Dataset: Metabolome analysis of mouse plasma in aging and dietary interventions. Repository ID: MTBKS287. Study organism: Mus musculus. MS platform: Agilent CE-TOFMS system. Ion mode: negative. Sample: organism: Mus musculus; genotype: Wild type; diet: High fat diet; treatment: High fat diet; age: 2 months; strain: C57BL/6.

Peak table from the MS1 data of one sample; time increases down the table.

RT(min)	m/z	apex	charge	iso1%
23.63	123.994	1.8e3	-	-
23.64	60.891	2.7e3	-	-
23.64	58.512	2.4e3	-	-
23.64	121.330	2.3e3	-	-
23.64	62.067	1.4e3	-	-
23.65	118.022	1.8e3	-	-
23.65	61.838	1.4e3	-	-
23.66	59.980	1.5e4	-	-
23.66	60.727	3.1e3	-	-
23.66	92.404	2.6e3	-	-
23.66	92.661	1.5e3	-	-
23.68	62.029	2.4e3	-	-
23.68	61.318	2.0e3	-	-
23.70	61.738	1.6e3	-	-
23.71	60.185	6.8e3	-	-
23.71	106.018	1.8e3	-	-
23.72	59.649	1.4e4	-	-
23.72	60.243	6.1e3	-	-
23.72	61.295	2.0e3	-	-
23.73	59.914	7.6e3	-	-
23.74	60.564	3.7e3	-	-
23.75	61.250	2.3e3	-	-
23.75	155.000	1.9e3	-	-
23.76	60.121	8.6e3	-	-
23.76	60.618	3.4e3	-	-
23.76	106.021	1.7e3	-	-
23.76	92.560	1.7e3	-	-
23.78	120.473	3.9e3	-	-
23.78	118.439	2.0e3	-	-
23.78	92.628	1.4e3	-	-
23.79	119.746	1.1e4	-	-
23.80	194.984	3.0e3	-	-
23.81	61.090	3.2e3	-	-
23.82	134.044	2.8e3	-	-
23.84	59.950	7.5e3	-	-
23.84	58.807	4.2e3	-	-
23.84	61.710	1.4e3	-	-
23.85	59.932	7.7e3	-	-
23.85	61.692	1.5e3	-	-
23.88	120.626	3.3e3	-	-
23.88	60.700	3.1e3	-	-
23.88	118.471	1.9e3	-	-
23.88	61.482	1.8e3	-	-
23.89	60.909	2.5e3	-	-
23.89	77.023	1.6e3	-	-
23.90	60.945	2.3e3	-	-
23.92	60.564	3.9e3	-	-
23.92	61.400	1.9e3	-	-
23.93	58.942	4.5e3	-	-
23.93	120.863	2.6e3	-	-
23.94	60.094	9.6e3	-	-
23.95	60.121	8.6e3	-	-
23.95	92.163	5.8e3	-	-
23.95	60.745	3.1e3	-	-
23.95	62.029	2.5e3	-	-
23.95	294.982	2.4e3	-	-
23.97	120.173	7.3e3	-	-
23.97	60.818	2.9e3	-	-
23.97	94.992	1.8e3	-	-
23.97	61.519	1.7e3	-	-
23.99	92.133	1.1e4	-	-
23.99	59.896	7.9e3	-	-
23.99	92.214	4.2e3	-	-
23.99	121.241	2.1e3	-	-
23.99	123.991	1.7e3	-	-
23.99	117.978	1.6e3	-	-
24.00	106.022	2.1e3	-	-
24.01	121.420	1.7e3	-	-
24.02	155.004	1.8e3	-	-
24.03	60.185	6.6e3	-	-
24.04	122.057	2.6e3	-	-
24.05	61.674	1.5e3	-	-
24.07	118.010	1.7e3	-	-
24.08	59.630	1.5e4	-	-
24.08	60.578	3.6e3	-	-
24.08	155.000	2.0e3	-	-
24.09	60.492	3.9e3	-	-
24.09	58.590	3.3e3	-	-
24.09	60.940	2.5e3	-	-
24.12	92.147	1.0e4	-	-
24.12	60.316	5.2e3	-	-
24.12	120.678	3.1e3	-	-
24.13	60.167	6.7e3	-	-
24.13	62.025	2.5e3	-	-
24.14	60.501	3.9e3	-	-
24.14	60.927	2.6e3	-	-
24.14	120.972	2.4e3	-	-
24.14	137.048	1.9e3	-	-
24.14	124.040	1.7e3	-	-
24.14	61.564	1.7e3	-	-
24.15	59.950	7.7e3	-	-
24.15	58.910	4.0e3	-	-
24.15	60.909	2.5e3	-	-
24.17	60.383	4.6e3	-	-
24.18	60.347	5.1e3	-	-
24.19	60.113	8.6e3	-	-
24.19	121.548	1.6e3	-	-
24.19	61.738	1.6e3	-	-
24.21	60.094	9.6e3	-	-
24.21	60.691	3.3e3	-	-
24.21	92.538	1.9e3	-	-
24.21	682.024	1.5e3	-	-
24.21	121.824	1.4e3	-	-
24.23	59.878	8.3e3	-	-
24.23	92.191	4.8e3	-	-
24.23	58.728	4.1e3	-	-
24.23	118.211	2.0e3	-	-
24.23	118.629	1.6e3	-	-
24.24	77.994	4.0e3	-	-
24.24	62.029	2.4e3	-	-
24.24	121.605	1.6e3	-	-
24.27	121.439	1.8e3	-	-
24.27	137.044	1.7e3	-	-
24.28	120.409	4.4e3	-	-
24.28	92.436	2.3e3	-	-
24.28	117.965	1.6e3	-	-
24.29	58.938	4.5e3	-	-
24.29	92.565	1.7e3	-	-
24.30	60.203	6.8e3	-	-
24.30	61.090	3.1e3	-	-
24.32	58.839	4.0e3	-	-
24.33	61.222	2.2e3	-	-
24.34	61.382	1.9e3	-	-
24.35	60.528	3.6e3	-	-
24.35	120.997	2.3e3	-	-
24.35	118.110	1.8e3	-	-
24.37	58.942	4.4e3	-	-
24.38	61.118	2.8e3	-	-
24.38	118.705	1.7e3	-	-
24.39	118.680	1.7e3	-	-
24.41	119.848	8.3e3	-	-
24.41	58.968	4.3e3	-	-
24.41	118.794	1.7e3	-	-
24.41	91.038	1.7e3	-	-
24.41	77.023	1.4e3	-	-
24.42	121.138	2.6e3	-	-
24.42	121.542	1.7e3	-	-
24.43	60.166	6.9e3	-	-
24.44	58.732	4.1e3	-	-
24.44	61.404	1.9e3	-	-
24.48	118.098	1.9e3	-	-
24.49	59.689	1.3e4	-	-
24.49	92.133	1.1e4	-	-
24.49	92.213	4.8e3	-	-
24.49	61.623	1.7e3	-	-
24.49	94.996	1.6e3	-	-
24.50	60.185	6.8e3	-	-
24.50	194.984	3.2e3	-	-
24.50	121.176	2.6e3	-	-
24.50	61.687	1.5e3	-	-
24.52	155.004	1.9e3	-	-
24.52	121.522	1.8e3	-	-
24.53	60.148	7.2e3	-	-
24.53	58.861	4.0e3	-	-
24.53	118.692	1.8e3	-	-
24.54	119.720	1.1e4	-	-
24.54	120.358	4.9e3	-	-
24.54	58.625	3.6e3	-	-
24.54	61.382	1.9e3	-	-
24.56	92.454	2.3e3	-	-
24.56	121.420	1.8e3	-	-
24.57	60.936	2.5e3	-	-
24.58	60.333	5.0e3	-	-
24.59	59.983	1.5e4	-	-
24.59	62.028	2.4e3	-	-
24.59	61.701	1.4e3	-	-
24.59	61.683	1.4e3	-	-
24.60	92.147	1.0e4	-	-
24.60	60.564	3.5e3	-	-
24.60	92.605	1.5e3	-	-
24.61	58.812	4.1e3	-	-
24.62	59.743	1.1e4	-	-
24.62	58.669	3.9e3	-	-
24.62	120.882	2.6e3	-	-
24.63	61.245	2.1e3	-	-
24.64	120.390	4.5e3	-	-
24.64	120.779	2.9e3	-	-
24.64	121.227	2.3e3	-	-
24.66	58.785	4.3e3	-	-
24.66	123.990	2.3e3	-	-
24.66	61.309	2.0e3	-	-
24.66	121.535	1.7e3	-	-
24.67	118.928	1.8e3	-	-
24.68	58.972	4.2e3	-	-
24.68	60.855	2.7e3	-	-
24.69	119.931	7.0e3	-	-
24.70	121.144	2.6e3	-	-
24.70	62.028	2.3e3	-	-
24.71	92.133	1.1e4	-	-
24.72	60.094	9.7e3	-	-
24.72	120.185	7.5e3	-	-
24.73	118.363	1.9e3	-	-
24.74	92.191	5.0e3	-	-
24.76	137.044	1.6e3	-	-
24.77	59.806	9.6e3	-	-
24.77	59.860	8.5e3	-	-
24.77	59.950	7.3e3	-	-
24.77	294.981	2.5e3	-	-
24.77	118.794	1.5e3	-	-
24.78	61.090	3.1e3	-	-
24.79	58.937	4.4e3	-	-
24.79	122.042	2.5e3	-	-
24.79	118.010	1.8e3	-	-
24.79	118.984	1.7e3	-	-
24.79	124.035	1.5e3	-	-
24.80	60.900	2.6e3	-	-
24.81	60.945	2.4e3	-	-
24.81	137.048	1.8e3	-	-
24.82	119.746	1.0e4	-	-
24.82	118.623	1.9e3	-	-
24.87	120.173	6.8e3	-	-
24.87	121.202	2.2e3	-	-
24.87	58.480	1.9e3	-	-
24.89	60.185	6.6e3	-	-
24.89	62.028	2.5e3	-	-
24.89	92.571	1.7e3	-	-
24.89	124.040	1.7e3	-	-
24.90	120.269	5.4e3	-	-
24.91	60.546	3.7e3	-	-
24.92	92.133	1.1e4	-	-
24.93	60.130	8.8e3	-	-
24.93	60.918	2.5e3	-	-
24.93	61.268	2.1e3	-	-
24.93	155.004	1.8e3	-	-
24.94	58.794	4.0e3	-	-
24.94	61.583	1.6e3	-	-
24.94	61.930	1.4e3	-	-
24.97	58.848	4.0e3	-	-
24.97	61.113	2.6e3	-	-
24.98	60.791	2.9e3	-	-
24.99	58.776	4.2e3	-	-
24.99	294.975	2.2e3	-	-
24.99	118.173	2.0e3	-	-
24.99	118.212	1.9e3	-	-
25.01	59.983	1.5e4	-	-
25.01	60.950	2.4e3	-	-
25.01	123.990	1.7e3	-	-
25.02	65.998	1.4e3	-	-
25.03	60.782	2.9e3	-	-
25.05	62.030	2.2e3	-	-
25.05	150.048	1.6e3	-	-
25.05	117.929	1.5e3	-	-
25.05	121.689	1.4e3	-	-
25.07	60.383	4.7e3	-	-
25.08	61.656	1.5e3	-	-
25.09	60.415	4.3e3	-	-
25.09	121.541	1.8e3	-	-
25.10	119.937	6.9e3	-	-
25.10	77.997	3.8e3	-	-
25.10	155.000	2.1e3	-	-
25.11	120.498	3.9e3	-	-
25.11	61.090	3.0e3	-	-
25.11	124.035	1.6e3	-	-
25.12	92.358	2.9e3	-	-
25.12	121.510	1.8e3	-	-
25.13	60.302	5.6e3	-	-
25.13	94.992	1.9e3	-	-
25.13	61.400	1.8e3	-	-
25.15	120.979	2.5e3	-	-
25.16	60.121	8.8e3	-	-
25.16	58.590	3.6e3	-	-
25.18	60.682	3.1e3	-	-
25.18	155.004	2.0e3	-	-
25.20	118.800	1.8e3	-	-
25.20	124.041	1.5e3	-	-
25.20	682.022	1.5e3	-	-
25.21	121.522	1.7e3	-	-
25.21	118.642	1.6e3	-	-
25.21	117.959	1.5e3	-	-
25.22	58.785	4.2e3	-	-
25.22	60.945	2.4e3	-	-
25.22	118.388	2.1e3	-	-
25.22	118.667	1.8e3	-	-
25.23	118.085	1.9e3	-	-
25.25	60.185	6.8e3	-	-
25.26	61.164	2.6e3	-	-
25.27	58.942	4.5e3	-	-
25.27	120.959	2.6e3	-	-
25.28	58.843	4.1e3	-	-
25.28	121.446	1.8e3	-	-
25.29	58.972	4.3e3	-	-
25.29	121.227	2.3e3	-	-
25.29	118.928	1.8e3	-	-
25.30	59.762	1.1e4	-	-
25.30	58.634	3.9e3	-	-
25.31	60.293	5.4e3	-	-
25.32	60.755	3.2e3	-	-
25.32	118.073	1.8e3	-	-
25.35	119.689	1.1e4	-	-
25.35	58.968	4.3e3	-	-
25.36	60.167	6.9e3	-	-
25.36	92.191	4.8e3	-	-
25.36	137.044	1.8e3	-	-
25.37	60.863	2.7e3	-	-
25.37	124.035	1.6e3	-	-
25.38	118.756	1.6e3	-	-
25.39	121.664	1.6e3	-	-
25.40	60.963	2.5e3	-	-
25.41	61.478	1.9e3	-	-
25.42	119.976	6.3e3	-	-
25.43	58.483	1.9e3	-	-
25.43	180.081	1.9e3	-	-
25.45	118.205	2.1e3	-	-
25.47	60.578	3.6e3	-	-
25.47	61.615	1.6e3	-	-
25.48	61.245	2.2e3	-	-
25.49	120.281	5.5e3	-	-
25.49	61.090	3.2e3	-	-
25.49	60.791	2.9e3	-	-
25.52	60.275	5.7e3	-	-
25.52	124.036	1.5e3	-	-
25.54	59.950	7.4e3	-	-
25.54	119.988	6.1e3	-	-
25.54	58.972	4.5e3	-	-
25.54	61.208	2.2e3	-	-
25.55	120.173	7.5e3	-	-
25.55	120.895	2.4e3	-	-
25.56	155.004	2.3e3	-	-
25.57	180.030	9.1e3	-	-
25.57	61.559	1.8e3	-	-
25.59	61.921	1.5e3	-	-
25.60	92.219	4.6e3	-	-
25.60	77.994	4.2e3	-	-
25.60	60.836	2.9e3	-	-
25.60	62.032	2.2e3	-	-
25.61	92.133	1.1e4	-	-
25.61	60.167	7.0e3	-	-
25.61	92.336	3.3e3	-	-
25.61	91.038	2.7e3	-	-
25.61	77.023	2.0e3	-	-
25.62	120.505	3.9e3	-	-
25.64	58.661	4.1e3	-	-
25.65	60.600	3.7e3	-	-
25.65	122.042	3.2e3	-	-
25.65	118.528	1.9e3	-	-
25.65	62.067	1.5e3	-	-
25.66	60.185	6.7e3	-	-
25.66	92.403	2.5e3	-	-
25.66	92.482	2.1e3	-	-
25.66	61.747	1.5e3	-	-
25.67	120.677	3.1e3	-	-
25.67	94.992	1.8e3	-	-
25.68	60.130	8.3e3	-	-
25.68	118.142	2.0e3	-	-
25.69	61.090	3.1e3	-	-
25.69	118.819	1.6e3	-	-
25.71	120.396	4.6e3	-	-
25.72	60.121	8.8e3	-	-
25.72	118.933	1.6e3	-	-
25.74	59.896	8.3e3	-	-
25.74	120.697	3.3e3	-	-
25.74	294.982	2.2e3	-	-
25.75	58.567	3.2e3	-	-
25.75	123.990	1.6e3	-	-
25.76	60.950	2.5e3	-	-
25.76	124.040	1.5e3	-	-
25.77	118.344	2.1e3	-	-
25.77	121.522	1.7e3	-	-
25.78	58.874	4.3e3	-	-
25.78	60.474	4.1e3	-	-
25.78	60.736	2.9e3	-	-
25.78	118.211	2.0e3	-	-
25.79	91.034	1.4e3	-	-
25.80	120.453	4.3e3	-	-
25.80	92.214	4.3e3	-	-
25.80	120.767	2.8e3	-	-
25.80	61.354	2.0e3	-	-
25.81	60.560	3.7e3	-	-
25.82	121.189	2.4e3	-	-
25.82	61.701	1.5e3	-	-
25.84	58.937	4.6e3	-	-
25.84	58.910	3.9e3	-	-
25.84	61.756	1.5e3	-	-
25.85	61.377	2.0e3	-	-
25.85	137.048	1.8e3	-	-
25.86	121.458	1.7e3	-	-
25.87	120.173	7.4e3	-	-
25.87	118.262	1.9e3	-	-
25.87	106.022	1.9e3	-	-
25.87	92.527	1.8e3	-	-
25.87	121.612	1.6e3	-	-
25.88	92.269	3.6e3	-	-
25.88	123.986	1.8e3	-	-
25.89	120.735	3.0e3	-	-
25.89	118.768	1.7e3	-	-
25.90	120.971	2.4e3	-	-
25.91	120.940	2.5e3	-	-
25.91	61.423	1.9e3	-	-
25.91	682.023	1.5e3	-	-
25.92	61.364	2.1e3	-	-
25.92	137.044	1.6e3	-	-
25.94	59.955	7.2e3	-	-
25.94	58.883	3.9e3	-	-
25.94	144.991	3.2e3	-	-
25.94	118.971	1.8e3	-	-
25.95	58.866	4.2e3	-	-
25.95	77.997	3.1e3	-	-
25.95	61.090	3.0e3	-	-
25.95	92.381	2.8e3	-	-
25.95	121.214	2.3e3	-	-
